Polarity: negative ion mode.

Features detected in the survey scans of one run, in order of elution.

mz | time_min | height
635.910 | 3.98 | 3.0e0
1255.329 | 3.99 | 1.3e1
1068.309 | 3.99 | 9.5e0
836.343 | 4.00 | 2.2e1
161.043 | 4.02 | 2.8e1
533.068 | 4.02 | 1.1e1
428.012 | 4.02 | 1.0e1
113.024 | 4.03 | 1.0e1
117.927 | 4.03 | 6.1e0
813.303 | 4.03 | 1.2e1
650.084 | 4.04 | 2.5e1
207.022 | 4.04 | 1.4e1
604.075 | 4.05 | 1.7e1
178.972 | 4.06 | 1.1e1
206.973 | 4.06 | 9.8e0
565.160 | 4.06 | 7.1e0
118.990 | 4.08 | 6.1e0
162.984 | 4.08 | 1.1e1
100.933 | 4.08 | 5.8e0
179.052 | 4.08 | 5.5e0
146.935 | 4.09 | 1.2e1
103.916 | 4.10 | 1.0e1
145.924 | 4.11 | 8.1e0
521.199 | 4.11 | 6.1e0
115.921 | 4.13 | 7.1e0
118.994 | 4.14 | 8.1e0
325.094 | 4.15 | 1.2e1
650.097 | 4.15 | 7.1e0
567.121 | 4.16 | 1.9e1
1297.339 | 4.16 | 9.1e0
572.573 | 4.16 | 8.1e0
576.641 | 4.16 | 7.6e0
112.985 | 4.17 | 1.0e1
1359.349 | 4.18 | 1.9e1
657.662 | 4.18 | 1.1e1
178.971 | 4.19 | 1.0e1
151.035 | 4.19 | 4.1e0
389.116 | 4.19 | 3.4e1
651.081 | 4.19 | 6.1e0
769.188 | 4.20 | 3.1e1
